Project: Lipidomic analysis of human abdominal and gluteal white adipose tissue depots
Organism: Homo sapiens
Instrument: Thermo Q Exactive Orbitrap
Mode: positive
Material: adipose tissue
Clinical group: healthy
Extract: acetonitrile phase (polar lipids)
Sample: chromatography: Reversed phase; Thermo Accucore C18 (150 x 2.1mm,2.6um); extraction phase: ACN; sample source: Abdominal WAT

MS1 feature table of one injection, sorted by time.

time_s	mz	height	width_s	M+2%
389	711.4470	2.6e5	13	-
389	749.4000	2.2e5	21	-
389	860.5969	8.5e4	296	-
389	772.4769	8.3e4	21	-
389	330.2644	8.2e4	366	-
389	804.5022	6.7e4	37	-
389	743.5029	6.1e4	19	-
389	682.4993	4.7e4	13	-
392	712.4540	5.3e5	11	-
392	696.4355	4.0e5	16	-
392	639.3656	3.9e5	11	-
392	695.4274	2.9e5	11	-
392	319.2270	1.5e5	11	-
392	694.4196	1.2e5	13	-
392	656.5106	7.1e4	19	-
392	341.2329	5.5e4	144	-
392	526.8657	5.4e4	93	-
394	774.5663	4.8e5	29	-
394	525.3115	2.9e5	8	-
394	386.4001	1.3e5	32	-
394	423.3286	9.5e4	13	-
397	596.5109	3.0e5	45	-
400	796.5500	1.2e5	16	-
400	572.8480	9.4e4	202	-
400	511.8209	5.4e4	32	-
400	326.2332	4.9e4	37	-
400	252.2175	4.4e4	29	-
402	490.4026	2.9e5	37	-
402	818.5918	2.8e5	32	19
402	495.8908	1.3e5	40	-
405	552.4848	3.0e5	45	-
405	817.5788	1.6e5	40	-
405	293.1744	6.2e4	125	-
405	644.4943	6.1e4	198	-
405	822.5665	4.6e4	11	-
405	647.3853	4.5e4	19	-
408	510.3287	1.9e5	35	-
408	471.2884	1.3e5	53	-
408	589.8386	5.9e4	83	-
408	556.4223	5.4e4	24	-
408	356.3534	5.2e4	19	-
408	716.5302	5.1e4	13	-
408	482.8570	4.5e4	11	-
408	747.5369	4.4e4	19	-
410	409.3113	1.1e5	11	-
410	518.4061	1.1e5	77	-
410	814.5597	6.3e4	11	-
410	507.3686	6.3e4	16	-
410	374.8400	5.3e4	37	-
410	301.9009	5.1e4	104	-
413	478.3904	3.9e5	66	-
413	508.4586	3.5e5	40	-
413	798.5661	2.0e5	48	-
413	490.8707	7.3e4	203	-
413	513.4198	5.0e4	21	-
413	374.5794	4.9e4	40	-
413	454.8665	4.5e4	91	-
416	399.3480	5.9e4	45	-
416	709.8266	4.6e4	21	-
416	295.2125	4.5e4	40	-
418	427.5999	8.3e4	192	-
418	546.8329	5.9e4	85	-
418	453.3440	4.6e4	16	-
421	327.2536	5.1e5	43	-
421	502.4114	1.8e5	45	-
421	436.8716	1.7e5	317	-
421	799.5697	1.1e5	64	-
421	385.8737	1.1e5	352	-
421	562.8188	7.2e4	152	-
421	784.5871	6.4e4	70	-
424	420.8859	3.1e5	290	-
424	326.3425	2.9e5	48	-
424	464.4322	2.7e5	43	-
424	647.5132	2.5e5	13	-
424	437.8760	1.6e5	301	-
424	517.9039	1.4e5	51	-
424	756.5556	1.3e5	29	-
424	758.5710	1.1e5	29	-
424	422.8825	1.0e5	304	-
424	683.3681	7.9e4	66	-
424	964.7834	7.6e4	16	-
424	478.8450	7.2e4	224	-
424	443.8332	6.2e4	168	-
424	461.8304	5.4e4	35	-
424	284.9107	4.9e4	99	-
424	480.8416	4.8e4	50	-
424	824.5826	4.4e4	37	-
426	612.1650	5.0e5	16	37
426	300.8960	3.0e5	379	-
426	447.9050	2.5e5	314	-
426	352.8982	2.1e5	317	-
426	504.8607	1.3e5	250	-
426	505.8648	1.1e5	282	-
426	311.9297	1.0e5	328	-
426	369.8886	9.9e4	314	-
426	453.8621	9.0e4	336	-
426	969.7391	8.8e4	16	-
426	365.2782	8.7e4	40	-
426	521.8506	7.8e4	181	-
426	782.5721	7.2e4	35	-
426	294.2411	6.3e4	56	-
426	966.7974	6.0e4	19	-
426	260.1578	5.9e4	117	-
426	301.2936	5.8e4	163	-
426	427.8475	5.0e4	112	-
426	560.9033	5.0e4	11	-
426	342.8693	4.9e4	61	-
426	420.2975	4.5e4	58	-
429	368.8834	2.2e5	357	-
429	290.8671	1.4e5	349	-
429	971.7536	1.4e5	24	-
429	573.8511	1.0e5	279	-
429	410.8571	9.9e4	282	-
429	494.8305	9.9e4	290	-
429	400.4160	9.2e4	40	-
429	810.6096	6.3e4	40	-
429	654.5691	4.7e4	69	-
429	439.8726	4.7e4	45	-
432	673.5295	2.9e5	13	-
432	647.4240	2.7e5	8	-
432	371.1020	2.4e5	27	-
432	355.0706	2.2e5	13	-
432	710.4922	1.4e5	11	-
432	426.8425	1.0e5	331	-
432	272.9450	1.0e5	309	-
432	445.1214	9.7e4	19	-
432	378.9013	6.4e4	176	-
432	306.2433	6.0e4	155	-
432	371.3274	5.7e4	170	-
432	558.8583	4.7e4	88	-
432	532.8833	4.7e4	85	-
432	647.3851	4.5e4	51	-
434	515.8930	1.7e5	298	-
434	403.3790	8.1e4	40	-
434	709.8265	5.3e4	56	-
434	645.4735	5.3e4	32	-
434	356.3894	4.8e4	83	-
434	291.1951	4.6e4	64	-
437	420.4058	2.5e5	43	-
437	640.8357	6.1e4	133	-
437	395.2890	6.0e4	88	-
437	269.1755	4.9e4	16	-
437	510.3572	4.6e4	38	-
442	776.5802	1.7e5	19	-
445	358.8547	1.1e5	366	-
445	442.2896	6.2e4	75	-
445	453.3990	4.6e4	102	-
445	477.0978	4.3e4	21	-
448	583.3786	3.0e5	339	-
448	537.3147	2.6e5	8	-
448	582.3738	2.1e5	11	-
448	915.6711	8.4e4	13	-
448	270.3163	4.6e4	16	-
448	628.8606	4.5e4	32	-
448	614.8199	4.1e4	24	-
448	659.5150	4.0e4	30	-
450	426.3226	1.4e5	19	-
450	851.6382	1.3e5	13	-
450	359.3529	9.1e4	45	-
450	859.6080	6.1e4	13	-
450	409.2725	5.6e4	70	-
450	461.8303	5.5e4	64	-
450	469.2954	4.1e4	13	-
453	376.3794	9.3e4	43	-
453	349.0610	4.5e4	35	-
456	435.3271	2.6e5	11	-
456	651.8678	8.5e4	229	-
456	641.8391	6.7e4	210	-
456	505.3526	4.8e4	32	-
456	504.3218	4.1e4	22	-
458	448.3921	4.3e5	11	-
458	828.5558	1.5e5	11	-
458	431.3530	1.3e5	11	-
458	427.3792	1.3e5	32	-
458	472.4378	1.1e5	27	-
458	752.5244	9.0e4	11	-
458	269.1754	4.7e4	24	-
458	431.2382	4.3e4	21	-
461	449.3566	1.9e5	40	-
461	778.5399	1.4e5	40	-
461	556.3656	9.5e4	24	-
461	444.4061	9.3e4	32	-
461	561.3203	6.8e4	22	-
461	292.8641	5.0e4	46	-
461	442.1262	4.3e4	30	-
461	401.2187	3.8e4	22	-
464	661.5297	1.9e5	14	-
464	512.5052	1.2e5	8	-
464	470.4215	1.0e5	54	-
464	446.8890	7.9e4	200	-
466	506.4220	2.6e5	38	-
466	800.5817	2.4e5	19	-
466	802.5961	1.9e5	40	-
466	425.3639	1.9e5	56	-
466	307.1909	8.7e4	56	-
466	623.4538	5.3e4	40	-
466	396.9080	5.0e4	54	-
469	414.4317	2.4e5	32	-
469	497.4251	5.4e4	102	-
469	505.8924	4.7e4	27	-
472	461.3638	4.5e5	38	-
472	535.4010	2.1e5	13	-
472	499.3209	1.4e5	32	-
472	513.4200	5.3e4	51	-
472	463.3200	5.1e4	16	-
474	804.5554	4.7e5	30	15
474	756.5501	5.3e4	16	-
474	826.5968	5.0e4	27	-
474	342.8695	4.7e4	13	-
474	594.4472	4.0e4	19	-
477	803.6003	7.2e4	38	-
477	687.5450	6.2e4	19	-
477	449.3621	6.1e4	19	-
477	616.4599	5.2e4	19	-
477	411.1200	5.1e4	46	-
477	426.3670	5.0e4	30	-
477	252.2175	5.0e4	43	-
477	557.4461	4.5e4	19	-
477	360.8513	4.0e4	35	-
480	352.3582	9.1e4	38	-
480	760.8238	5.4e4	32	-
480	661.3732	5.3e4	13	-
480	424.2033	5.1e4	80	-
480	499.0801	4.2e4	24	-
483	808.5140	4.2e5	11	-
483	257.1369	6.2e4	157	-
483	374.5792	5.5e4	43	-
483	666.4536	4.9e4	16	-
483	452.2348	4.7e4	40	-
485	854.5708	3.8e5	13	-
485	490.4027	1.2e5	11	-
488	545.3827	1.2e5	19	-
488	612.5574	1.1e5	67	-
488	568.4584	8.3e4	19	-
488	328.2570	7.3e4	53	-
488	475.3109	5.3e4	35	-
491	355.2847	4.9e5	27	-
491	599.5048	4.6e5	11	-
491	881.5163	4.6e5	11	-
491	625.5204	4.5e5	11	-
491	885.5503	4.2e5	11	-
491	859.5343	3.9e5	11	-
491	929.5141	3.1e5	11	-
491	530.4426	2.8e5	16	-
491	903.5018	2.7e5	11	-
491	878.2834	2.7e5	8	-
491	558.4739	7.1e4	16	-
491	911.6604	6.9e4	13	-
491	645.4716	5.9e4	27	-
491	557.4145	5.5e4	86	-
491	746.5643	5.1e4	75	-
493	686.1833	4.7e5	13	46
493	355.0704	1.8e5	16	-
493	834.5299	8.1e4	19	-
493	516.3919	7.7e4	221	-
493	374.0638	7.2e4	195	-
493	628.4985	6.2e4	155	-
493	326.2330	5.2e4	38	-
493	527.3678	5.0e4	29	-
493	285.2987	5.0e4	67	-
493	373.2957	5.0e4	94	-
496	445.1209	7.8e4	11	-
496	562.5679	7.8e4	11	-
496	520.4372	4.7e4	27	-
496	442.1258	4.2e4	19	-
499	467.3176	3.5e5	16	-
499	462.3623	2.4e5	16	-
499	546.4893	2.1e5	45	-
499	734.4976	1.6e5	11	-
499	371.1019	1.3e5	24	-
499	490.3934	1.2e5	16	-
499	445.3357	1.2e5	19	-
499	766.5405	9.4e4	11	-
499	475.3797	7.2e4	43	-
499	719.8557	5.8e4	163	-
501	878.5723	3.2e5	21	-
501	784.5142	2.4e5	11	-
501	852.5577	1.4e5	19	-
501	654.2482	1.2e5	11	-
501	601.5221	1.1e5	13	-
501	883.5280	1.0e5	16	-
501	811.5327	6.7e4	16	-
501	615.4885	5.6e4	155	-
501	794.6155	5.3e4	16	-
501	833.5802	5.0e4	11	-
504	678.5081	5.4e5	13	-
504	697.5269	5.3e5	16	-
504	765.5144	9.3e4	11	-
507	497.3616	9.8e4	43	-
507	560.8732	6.0e4	64	-
507	363.3112	4.8e4	147	-
507	598.4455	4.6e4	24	-
509	569.3649	2.2e5	19	-
509	547.4928	8.6e4	43	-
509	726.5045	7.3e4	11	-
509	412.8538	5.6e4	56	-
512	576.4670	3.6e5	19	-
512	782.4965	2.1e5	13	-
512	742.5393	1.0e5	16	-
512	738.5446	8.3e4	16	-
512	585.3602	7.8e4	11	-
512	802.5374	6.7e4	13	-
512	340.9322	4.7e4	59	-
515	569.3861	3.3e5	16	-
515	978.8349	2.7e5	8	-
515	564.4306	2.3e5	16	-
515	971.7319	1.8e5	8	-
515	592.4615	7.3e4	11	-
515	395.2889	5.7e4	48	-
515	507.1392	5.6e4	144	-
515	476.3087	5.5e4	155	-
515	601.4403	5.1e4	19	-
517	856.5866	9.8e4	19	-
517	311.2573	5.7e4	176	-
517	401.2183	5.0e4	32	-
517	307.1904	4.6e4	43	-
520	752.5216	2.0e5	24	-
520	874.5575	7.7e4	16	-
523	828.5530	2.5e5	21	-
523	530.4422	6.3e4	27	-
525	494.5671	1.9e5	21	-
525	624.8487	1.0e5	288	-
525	808.5149	8.3e4	35	-
525	803.5992	6.5e4	32	-
525	317.1156	6.4e4	139	-
525	794.6154	5.8e4	16	-
525	362.2908	5.7e4	158	-
525	298.2463	5.5e4	35	-
528	890.5770	2.2e5	11	-
528	810.5295	1.9e5	13	-
528	372.0667	7.1e4	224	-
528	268.1995	5.6e4	208	-
528	647.3845	5.0e4	32	-
531	755.5599	2.3e5	11	-
531	698.5006	1.2e5	11	-
531	628.5525	1.2e5	363	-
531	341.2695	5.2e4	104	-
531	781.9836	4.6e4	29	-
531	494.3547	4.5e4	24	-
533	764.5442	5.3e5	11	-
533	742.5636	3.7e5	11	-
533	409.3111	3.1e5	13	-
533	538.5573	7.1e4	21	-
533	356.3892	5.5e4	32	-
533	271.1902	4.9e4	19	-
533	280.2357	4.2e4	19	-
536	481.4741	1.1e5	24	-
536	383.3317	6.0e4	16	-
536	287.1490	4.2e4	19	-
539	802.5373	4.8e5	13	-
539	804.5521	3.9e5	24	-
539	677.5608	3.2e5	13	-
539	293.1965	1.1e5	387	-
539	788.5327	6.4e4	19	-
539	770.8523	5.4e4	128	-
541	556.8612	1.5e5	272	-
541	302.1450	1.1e5	333	-
541	417.3466	6.6e4	120	-
541	738.5453	5.5e4	13	-
541	293.1740	5.2e4	56	-
541	285.2986	5.1e4	43	-
544	299.1107	1.5e5	291	-
544	267.1722	9.4e4	376	-
544	479.2626	5.9e4	102	-
544	782.4925	5.7e4	13	-
544	427.5997	5.5e4	27	-
544	295.2125	4.6e4	29	-
544	385.2749	4.3e4	19	-
546	692.5239	3.0e5	16	-
546	488.8737	2.0e5	279	-
546	692.8365	8.1e4	208	-
546	521.9927	6.5e4	21	-
546	385.1547	6.1e4	128	-
546	651.3365	5.9e4	112	-
546	546.8326	5.4e4	53	-
546	342.8692	5.2e4	37	-
546	640.8356	5.2e4	13	-
546	291.1950	5.1e4	43	-
549	711.5423	3.5e5	16	-
549	795.5740	1.4e5	40	-
549	270.9782	1.0e5	309	-
549	702.8650	9.3e4	208	-
549	354.8952	7.8e4	224	-
549	558.8582	5.2e4	59	-
549	314.2777	5.1e4	27	-
549	760.8232	5.1e4	29	-
552	498.9024	3.3e5	288	-
552	634.8774	1.5e5	248	-
552	372.1367	1.0e5	371	-
552	765.5275	8.7e4	16	-
552	337.2357	6.2e4	155	-
552	461.8298	6.1e4	45	-
552	562.8185	5.6e4	56	-
552	337.2741	5.1e4	16	-
552	526.8651	5.1e4	35	-
552	283.2269	5.0e4	13	-
554	738.5085	4.7e5	13	-
554	497.4252	5.0e4	27	-
557	880.5925	4.2e5	13	-
557	858.5270	3.4e5	11	-
